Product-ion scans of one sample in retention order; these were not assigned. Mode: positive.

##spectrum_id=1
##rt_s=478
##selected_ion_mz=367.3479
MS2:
91.0531 : 4%,
95.0869 : 4%,
105.0691 : 5%,
117.0695 : 11%,
123.1146 : 4%,
133.0998 : 9%,
145.0999 : 9%,
147.1182 : 7%,
159.1161 : 15%,
165.1641 : 4%,
199.1481 : 7%,
207.2106 : 4%,
241.1960 : 8%,
247.2435 : 6%,
248.2507 : 6%,
259.2384 : 5%,
301.2851 : 4%,
365.1365 : 100%
//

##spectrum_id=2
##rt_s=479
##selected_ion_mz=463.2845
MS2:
115.0575 : 5%,
123.1212 : 5%,
139.1140 : 5%,
173.1429 : 5%,
179.0049 : 6%,
185.1321 : 6%,
188.1116 : 9%,
205.1962 : 5%,
231.1937 : 5%,
285.2576 : 5%,
285.2680 : 5%,
311.1180 : 6%,
363.3600 : 5%,
372.2673 : 6%,
382.8836 : 5%,
383.3133 : 100%,
384.3166 : 38%,
408.3760 : 5%
//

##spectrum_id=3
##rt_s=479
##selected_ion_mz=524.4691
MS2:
133.0861 : 20%,
134.0898 : 2%,
177.1121 : 9%,
178.1140 : 4%,
225.2560 : 4%,
239.1466 : 2%,
269.2794 : 2%,
283.1757 : 25%,
284.1786 : 5%,
285.1812 : 3%,
313.3114 : 10%,
314.3180 : 4%,
357.3331 : 4%,
358.3395 : 2%,
419.3750 : 3%,
507.4257 : 100%,
508.4280 : 35%,
509.4315 : 9%
//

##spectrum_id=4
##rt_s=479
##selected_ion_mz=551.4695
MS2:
117.0903 : 40%,
127.1489 : 18%,
128.1530 : 24%,
131.0775 : 18%,
133.0869 : 100%,
177.1114 : 39%,
221.1362 : 51%,
225.2534 : 23%,
265.1641 : 29%,
283.1718 : 23%,
313.3107 : 44%,
327.2033 : 57%,
328.2082 : 29%,
357.3338 : 33%,
471.3575 : 18%,
507.4210 : 18%,
508.4124 : 18%,
526.9934 : 19%
//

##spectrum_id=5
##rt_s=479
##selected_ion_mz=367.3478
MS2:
131.0866 : 3%,
241.1942 : 3%,
243.1009 : 4%,
255.2227 : 2%,
365.1369 : 100%
//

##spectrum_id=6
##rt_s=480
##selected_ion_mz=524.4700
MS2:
133.0857 : 9%,
177.1125 : 7%,
221.1391 : 3%,
283.1755 : 16%,
313.3110 : 7%,
357.3364 : 4%,
507.4261 : 100%,
508.4286 : 26%,
509.4316 : 4%
//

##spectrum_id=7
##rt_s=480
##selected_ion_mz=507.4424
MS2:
117.0887 : 23%,
125.0924 : 17%,
133.0853 : 100%,
134.0888 : 27%,
141.1622 : 23%,
177.1121 : 85%,
178.1185 : 31%,
195.1209 : 29%,
205.1335 : 15%,
221.1383 : 41%,
265.1686 : 21%,
269.2845 : 32%,
283.1764 : 85%,
313.3076 : 53%,
314.3119 : 18%,
357.3386 : 30%,
463.3997 : 28%,
504.3566 : 17%
//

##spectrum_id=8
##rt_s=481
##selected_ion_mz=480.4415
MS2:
133.0853 : 12%,
151.0973 : 3%,
177.1126 : 6%,
221.1357 : 2%,
225.2575 : 3%,
239.1495 : 19%,
269.2787 : 3%,
313.3073 : 7%,
357.3371 : 3%,
375.3464 : 2%,
419.3763 : 3%,
463.3999 : 100%,
464.4025 : 22%,
465.4047 : 4%
//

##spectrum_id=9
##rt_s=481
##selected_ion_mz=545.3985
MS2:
107.0879 : 77%,
108.0860 : 70%,
119.9713 : 73%,
127.0749 : 90%,
145.1053 : 70%,
149.0928 : 83%,
171.0615 : 70%,
199.1378 : 77%,
201.1633 : 83%,
217.1184 : 77%,
235.1647 : 83%,
255.2289 : 77%,
261.1776 : 77%,
281.2138 : 100%,
291.3205 : 77%,
299.2693 : 70%,
376.1903 : 80%,
509.3475 : 77%
//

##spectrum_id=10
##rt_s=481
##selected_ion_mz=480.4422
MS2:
133.0860 : 13%,
177.1118 : 6%,
239.1490 : 24%,
240.1514 : 2%,
313.3107 : 5%,
357.3354 : 2%,
463.3996 : 100%,
464.4027 : 26%,
465.4049 : 5%
//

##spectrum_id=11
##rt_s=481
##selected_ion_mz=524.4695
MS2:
117.0895 : 2%,
133.0853 : 11%,
134.0901 : 3%,
141.1616 : 4%,
177.1130 : 8%,
221.1389 : 3%,
265.1643 : 2%,
269.2812 : 4%,
283.1746 : 24%,
284.1774 : 3%,
313.3082 : 11%,
357.3362 : 3%,
463.3988 : 2%,
507.4243 : 100%,
508.4275 : 37%,
509.4294 : 6%
//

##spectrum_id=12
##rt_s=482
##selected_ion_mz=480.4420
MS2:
133.0858 : 10%,
151.0969 : 2%,
177.1115 : 7%,
221.1377 : 4%,
225.2593 : 2%,
239.1493 : 26%,
240.1509 : 4%,
313.3111 : 6%,
357.3360 : 3%,
463.3993 : 100%,
464.4023 : 27%,
465.4038 : 5%
//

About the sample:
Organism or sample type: Homo sapiens
Instrument: maXis
Run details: material: skin swab
Data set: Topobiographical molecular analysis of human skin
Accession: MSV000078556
